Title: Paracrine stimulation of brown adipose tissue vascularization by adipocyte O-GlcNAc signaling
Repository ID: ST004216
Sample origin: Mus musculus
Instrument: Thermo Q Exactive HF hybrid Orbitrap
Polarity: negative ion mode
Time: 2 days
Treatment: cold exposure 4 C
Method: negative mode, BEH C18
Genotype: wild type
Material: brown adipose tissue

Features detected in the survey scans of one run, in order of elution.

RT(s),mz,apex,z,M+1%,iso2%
612,451.3017,2.3e4,-,-,-
612,232.9866,2.3e4,-,-,-
612,114.9899,1.8e4,-,-,-
612,226.9659,1.8e4,-,-,-
612,834.5279,1.7e4,-,-,-
612,418.1997,1.4e4,-,-,-
613,491.3138,4.5e4,-,-,-
613,464.3145,2.2e4,-,-,-
613,642.3635,1.9e4,-,-,-
613,264.1684,1.6e4,-,-,-
613,460.3296,1.5e4,-,-,-
613,541.4574,2.9e5,1,36,-
613,531.4289,9.9e4,-,-,-
613,441.2231,8.4e4,-,-,-
613,131.0714,1.9e4,-,-,-
613,167.9749,1.5e4,-,-,-
613,612.3530,1.5e4,-,-,-
614,129.9759,7.8e4,-,-,-
614,423.2515,7.4e4,-,-,-
614,306.9188,1.6e4,-,-,-
615,366.2261,6.6e4,-,-,-
615,558.3334,4.0e4,-,-,-
615,442.3536,2.0e4,-,-,-
615,684.2739,2.1e4,-,-,-
615,617.2883,1.8e4,-,-,-
615,148.0439,1.3e4,-,-,-
615,234.0394,1.3e4,-,-,-
616,718.5689,4.9e4,-,-,-
616,207.0510,4.1e4,-,-,-
616,553.1969,3.7e4,-,-,-
616,144.0667,2.8e4,-,-,-
616,621.1864,1.6e4,-,-,-
616,773.3306,1.6e4,-,-,-
616,637.5421,3.3e5,1,53,-
616,417.2231,3.0e5,1,21,-
616,719.5653,1.5e5,1,59,-
616,485.2102,1.0e5,-,-,-
616,857.5220,9.6e4,1,61,-
616,488.3140,7.6e4,-,-,-
616,592.3641,6.9e4,2,82,-
616,113.9890,5.8e4,-,-,-
616,125.0007,5.7e4,-,-,-
616,333.2622,4.8e4,-,-,-
616,481.3297,3.5e4,-,-,-
616,559.3405,3.5e4,-,-,-
616,653.4747,3.3e4,-,-,-
616,513.3358,3.1e4,-,-,-
616,168.9488,2.4e4,-,-,-
616,764.5267,2.4e4,-,-,-
617,204.9731,3.2e5,1,10,33
617,351.2903,2.2e5,1,20,-
617,128.0354,1.7e5,-,-,-
617,450.2987,1.7e5,-,-,-
617,421.2260,1.4e5,-,-,-
617,506.3247,9.9e4,1,36,-
617,613.5246,9.8e4,1,53,-
617,181.0718,8.4e4,-,-,-
617,96.9696,7.9e4,-,-,-
617,322.1140,6.3e4,-,-,-
617,353.2152,5.9e4,-,-,-
617,94.9808,5.7e4,-,-,-
617,180.0337,5.5e4,-,-,-
617,395.2008,5.1e4,-,-,-
617,81.2975,4.6e4,-,-,-
617,152.9864,4.3e4,-,-,-
617,183.0100,4.3e4,-,-,-
617,78.9590,4.2e4,-,-,-
617,77.7935,4.1e4,-,-,-
617,323.1680,3.7e4,-,-,-
617,260.0150,3.6e4,-,-,-
617,112.0517,3.5e4,-,-,-
617,395.2288,3.4e4,-,-,-
617,129.0194,3.3e4,-,-,-
617,277.1226,2.6e4,-,-,-
617,367.2305,2.3e4,-,-,-
617,249.9758,2.3e4,-,-,-
617,114.0560,2.1e4,-,-,-
617,723.5178,2.1e4,-,-,-
617,95.9523,2.1e4,-,-,-
617,87.3105,1.8e4,-,-,-
617,126.0309,1.8e4,-,-,-
618,282.2415,2.5e5,3,26,-
618,585.4865,2.4e5,1,33,-
618,455.2498,2.3e5,-,-,-
618,70.5648,1.3e5,-,-,-
618,282.2392,1.1e5,3,59,-
618,317.2248,1.0e5,-,-,-
618,804.6148,9.4e4,-,-,-
618,381.1738,9.0e4,-,-,-
618,491.3138,8.3e4,-,-,-
618,309.1744,8.2e4,-,-,-
618,279.9565,7.0e4,-,-,-
618,282.5496,7.0e4,-,-,-
618,338.1972,6.7e4,-,-,-
618,280.9085,5.4e4,-,-,-
618,596.3568,5.1e4,-,-,-
618,284.2672,5.1e4,-,-,-
618,231.9315,4.9e4,-,-,-
618,319.2221,4.8e4,-,-,-
618,116.0354,3.6e4,-,-,-
618,772.5307,3.4e4,1,72,-
618,208.2477,3.2e4,-,-,-
618,940.5898,3.0e4,-,-,-
618,70.8151,3.0e4,-,-,-
618,95.9761,2.7e4,-,-,-
618,609.5592,2.5e4,-,-,-
618,215.0098,2.1e4,-,-,-
618,187.9419,2.1e4,-,-,-
618,81.8150,2.0e4,-,-,-
618,505.3311,1.8e4,-,-,-
618,166.9695,1.8e4,-,-,-
618,704.3391,1.8e5,1,28,-
618,279.9492,1.8e5,-,-,-
618,282.5564,1.8e5,-,-,-
618,142.0925,1.0e5,-,-,-
618,653.5845,7.2e4,1,31,-
618,302.9853,6.8e4,-,-,-
618,284.2552,6.7e4,-,-,-
618,112.9716,6.1e4,-,-,-
618,269.1311,5.4e4,-,-,-
618,468.1818,4.5e4,-,-,-
618,407.2831,3.2e4,-,-,-
618,652.3242,3.1e4,-,-,-
618,94.9904,2.8e4,-,-,-
618,469.2660,2.6e4,-,-,-
618,211.0723,2.5e4,-,-,-
618,393.2851,2.4e4,-,-,-
618,169.0871,2.2e4,-,-,-
618,145.0871,1.8e4,-,-,-
619,399.2513,2.1e5,1,33,-
619,508.3402,2.1e5,1,25,-
619,82.8175,9.3e4,-,-,-
619,122.0329,8.7e4,-,-,-
619,492.3619,7.4e4,-,-,-
619,722.5149,7.1e4,-,-,-
619,772.3274,4.7e4,-,-,-
619,201.1132,4.5e4,-,-,-
619,171.1028,4.4e4,-,-,-
619,627.5399,3.7e4,-,-,-
619,142.0943,3.6e4,-,-,-
619,82.8182,2.9e4,-,-,-
619,227.1288,2.9e4,-,-,-
619,581.5262,2.4e4,-,-,-
619,209.0666,2.2e4,-,-,-
619,120.0793,1.3e5,-,-,-
619,558.3335,6.4e4,-,-,-
619,1003.6752,4.4e4,-,-,-
619,120.0806,4.2e4,-,-,-
619,143.0714,2.4e4,-,-,-
619,267.2326,2.2e4,-,-,-
619,150.0020,2.2e4,-,-,-
619,626.3220,2.0e4,-,-,-
619,180.9852,1.9e4,-,-,-
619,189.0769,1.3e4,-,-,-
620,760.4953,5.2e4,1,41,-
620,451.3427,4.9e4,-,-,-
620,328.2362,3.7e4,-,-,-
620,251.2015,2.2e4,-,-,-
620,418.3088,1.6e4,-,-,-
620,172.0980,1.5e4,-,-,-
621,616.2858,1.4e5,1,27,-
621,684.2740,5.4e4,-,-,-
621,585.3577,2.7e4,-,-,-
621,539.3516,2.6e4,-,-,-
621,538.2672,2.6e4,-,-,-
621,553.1966,1.7e4,-,-,-
621,187.1340,1.6e4,-,-,-
621,643.5558,1.5e4,-,-,-
621,278.1842,1.4e4,-,-,-
621,269.2483,1.3e5,1,16,-
621,366.2261,1.1e5,-,-,-
621,319.2642,2.8e4,-,-,-
621,279.2239,2.1e4,-,-,-
621,185.1183,1.7e4,-,-,-
621,339.2068,1.7e4,-,-,-
621,135.0453,1.4e4,-,-,-
622,347.2203,1.8e4,-,-,-
623,898.5818,9.9e4,-,-,-
623,594.3776,7.2e4,1,26,-
623,966.5700,4.3e4,1,57,20
623,820.5653,1.5e4,-,-,-
623,900.5895,1.7e4,-,-,-
624,888.5528,1.4e4,1,54,-
625,242.1761,8.2e4,1,14,-
625,833.5205,1.5e4,-,-,-
625,392.2417,1.2e5,1,24,-
625,511.2259,3.5e4,1,29,-
625,407.1872,2.6e4,1,33,-
625,159.1027,2.0e4,-,-,-
625,433.2100,1.3e4,-,-,-
626,403.2641,2.0e5,1,32,-
626,443.2388,8.4e4,1,27,-
626,469.2655,8.0e4,1,23,-
626,76.8174,4.4e4,-,-,-
626,353.2696,3.0e4,-,-,-
626,637.5188,2.9e4,-,-,-
626,365.2227,2.4e4,-,-,-
626,639.5398,2.2e4,-,-,-
626,655.4221,2.0e4,-,-,-
626,561.3580,1.8e4,-,-,-
626,579.2142,1.4e4,-,-,-
627,269.2484,1.2e5,-,-,-
627,337.2359,2.5e4,-,-,-
627,774.5307,1.7e4,1,47,-
628,669.5795,2.8e5,1,47,10
628,659.5507,2.0e5,1,40,28
628,686.5713,7.5e4,1,54,-
628,623.5743,1.9e4,-,-,-
628,425.2671,1.4e4,-,-,-
628,165.0409,2.3e4,-,-,-
628,427.3216,1.6e4,-,-,-
628,353.3061,1.4e4,-,-,-
630,372.3118,1.3e5,1,20,-
630,362.2830,3.1e4,-,-,-
630,828.5782,3.0e4,1,54,-
630,883.5376,2.2e4,1,52,-
630,475.3385,1.7e4,-,-,-
631,295.2640,3.1e5,-,-,-
632,532.3013,7.6e4,1,25,-
632,600.2891,3.2e4,1,29,-
632,587.3734,1.9e4,-,-,-
632,668.2778,1.7e4,-,-,-
632,459.3264,1.3e5,1,40,-
632,505.3316,7.6e4,1,37,-
632,499.2259,1.7e4,-,-,-
633,363.2516,1.1e5,1,29,-
633,380.2417,4.8e4,1,22,-
633,431.2388,2.6e4,-,-,-
633,447.3323,1.8e4,-,-,-
633,341.2697,1.3e4,-,-,-
634,582.3777,3.7e4,1,32,-
634,477.3428,2.2e4,-,-,-
634,443.2472,2.5e5,1,22,9
634,479.2234,2.1e4,-,-,-
634,489.2525,1.6e4,-,-,-
635,736.4942,1.9e4,-,-,-
635,379.2792,1.8e4,-,-,-
636,367.2440,1.1e5,1,17,30
636,260.9578,4.6e4,-,-,-
636,492.9147,2.5e4,-,-,-
636,421.2990,1.5e4,-,-,-
636,490.3299,1.7e4,-,-,-
636,318.9166,1.4e4,-,-,-
636,192.9706,1.3e4,-,-,-
637,131.0714,1.8e4,-,-,-
637,407.2954,6.7e4,1,29,-
637,897.4931,1.6e4,-,-,-
637,554.3831,1.5e4,-,-,-
638,297.2796,4.3e4,1,24,-
639,467.2862,4.2e4,-,-,-
639,333.2798,8.5e4,1,27,-
639,745.5040,5.2e4,1,47,-
639,174.0020,3.6e4,-,-,-
640,328.9454,5.6e4,-,-,-
640,383.2955,1.7e4,-,-,-
640,833.6135,1.6e4,-,-,-
640,768.5580,1.5e4,1,72,-
640,455.3181,1.3e4,-,-,-
641,505.3315,7.5e4,1,35,-
641,856.6111,5.1e4,1,47,20
641,396.9328,3.2e4,-,-,-
641,859.5390,1.6e4,1,53,-
641,495.3030,3.9e4,1,36,34
641,461.1589,1.7e4,-,-,-
641,464.9199,1.6e4,-,-,-
641,183.1027,1.5e4,-,-,-
641,457.3337,1.3e4,-,-,-
642,403.3064,2.9e5,1,22,-
642,384.9352,6.8e4,-,-,-
642,857.5222,2.7e4,1,56,-
643,723.5968,7.2e4,1,48,12
643,722.6007,1.9e4,-,-,-
643,641.5735,2.8e4,-,-,-
643,740.5252,1.4e4,-,-,-
644,351.2516,3.4e5,1,18,-
644,316.9478,2.5e5,1,5,-
644,180.9731,2.3e5,1,3,-
644,238.9315,7.1e4,-,-,-
644,487.2260,5.7e4,1,23,-
644,555.2144,3.8e4,-,-,-
644,70.8173,3.1e4,-,-,-
644,589.5176,3.1e4,1,36,-
644,623.2029,2.2e4,-,-,-
644,481.3303,2.0e4,-,-,-
644,365.1403,1.9e4,-,-,-
644,332.9217,1.6e4,-,-,-
644,212.9791,1.6e4,-,-,-
644,328.1683,1.3e4,-,-,-
644,309.1743,1.3e4,-,-,-
644,451.3250,1.3e4,-,-,-
645,102.9568,2.1e5,-,-,-
645,368.2417,1.3e5,1,16,-
645,419.2389,9.2e4,1,19,-
645,329.2696,4.6e4,1,29,-
645,379.1560,4.1e4,1,21,-
645,341.2228,3.5e4,-,-,-
645,750.5481,2.8e4,1,44,-
645,383.1894,2.8e4,-,-,-
645,308.9160,1.8e4,-,-,-
645,233.0066,1.6e4,-,-,-
645,483.2809,1.3e4,-,-,-
646,374.9064,1.9e4,-,-,-
646,393.3372,1.8e4,-,-,-
647,923.5082,1.8e5,1,45,15
647,945.4918,5.5e4,1,54,19
647,712.4943,4.1e4,1,46,-
647,800.5473,3.3e4,1,43,-
647,574.4983,1.3e4,-,-,-
647,461.2489,4.7e4,2,55,-
647,1013.4770,1.5e4,1,63,-
648,359.2954,6.3e4,1,26,-
648,577.3448,1.3e4,-,-,-
648,541.3669,1.3e4,-,-,-
649,587.3738,1.6e4,-,-,-
649,581.5265,2.7e5,1,35,7
649,571.4977,9.0e4,1,36,33
649,598.5164,8.5e4,1,36,-
649,306.9189,5.9e4,-,-,-
650,377.2672,2.6e5,1,21,-
650,394.2574,1.1e5,1,23,-
650,445.2545,1.0e5,1,27,-
650,513.2415,4.7e4,1,26,-
650,874.5637,3.9e4,1,51,-
650,77.3213,3.5e4,-,-,-
650,367.2383,2.9e4,-,-,-
650,581.2299,2.6e4,-,-,-
650,240.9286,2.3e4,-,-,-
650,641.5502,2.0e4,1,51,-
650,435.2258,1.4e4,-,-,-
650,491.3589,2.2e5,-,-,-
650,355.2853,4.7e4,1,24,-
650,409.2049,2.1e4,-,-,-
650,760.4960,1.6e4,1,46,-
651,786.5111,7.0e4,1,52,15
651,596.3932,2.1e4,1,32,-
652,854.4994,1.6e4,1,48,-
653,915.6010,1.6e4,1,72,-
653,774.5302,1.4e4,-,-,-
658,883.5377,3.7e4,1,50,16
659,117.0558,1.6e4,-,-,-
659,232.0436,3.3e5,-,-,-
659,381.2596,4.1e4,1,20,39
659,778.5634,1.5e4,-,-,-
660,232.9865,2.0e4,-,-,-
660,824.5473,1.8e4,1,68,-
660,393.3372,1.6e4,-,-,-
660,492.3461,1.4e4,-,-,-
660,212.9338,1.4e4,-,-,-
661,335.2954,4.5e4,1,22,-
661,234.0394,1.8e4,-,-,-
662,745.5041,3.8e4,1,49,-
662,589.3894,1.8e4,1,37,-
662,543.3826,1.5e4,-,-,-
662,579.3608,1.7e4,-,-,-
662,333.9379,1.5e4,-,-,-
663,305.0817,3.3e4,-,-,-
663,372.9143,1.4e4,-,-,-
664,471.1058,1.7e4,-,-,-
665,297.2796,1.6e4,-,-,-
666,850.5646,2.5e4,1,67,-
666,195.9533,1.3e4,-,-,-
667,465.3041,2.8e5,1,24,4
667,119.9470,6.1e4,-,-,-
667,533.2910,4.9e4,1,28,-
667,601.2792,1.5e4,-,-,-
668,762.5115,2.6e4,1,46,-
668,424.9277,6.4e4,-,-,-
668,94.9251,2.5e4,-,-,-
669,925.5237,2.8e4,1,55,-
671,452.9225,3.7e4,-,-,-
671,226.9659,2.3e4,-,-,-
671,482.8859,1.5e4,-,-,-
672,459.3265,1.0e5,1,36,-
672,726.5467,1.3e4,-,-,-
672,92.9280,3.4e4,-,-,-
672,800.5477,2.8e4,1,58,-
672,492.9148,2.8e4,-,-,-
672,520.9095,1.9e4,-,-,-
673,288.9527,1.8e5,-,-,-
673,393.1716,3.7e4,-,-,-
673,346.9115,3.5e4,-,-,-
673,142.9963,1.3e4,-,-,-
673,104.9539,7.0e4,-,-,-
674,638.5936,1.7e4,-,-,-
675,265.9503,1.6e4,-,-,-
676,637.5903,3.6e4,-,-,-
676,112.9869,2.9e4,-,-,-
677,143.0350,1.9e4,-,-,-
677,874.5640,1.7e4,1,60,-
678,826.5629,1.9e5,1,49,14
678,894.5511,4.1e4,1,56,20
679,962.5392,2.2e4,1,49,-
679,527.2887,1.8e4,-,-,-
679,627.5620,1.5e4,1,44,-
679,160.0980,2.7e4,-,-,-
679,712.4947,1.5e4,1,46,-
681,738.5099,4.0e4,1,48,-
681,762.5116,1.8e4,1,59,-
681,553.4940,1.7e4,1,33,-
682,143.0350,2.0e4,-,-,-
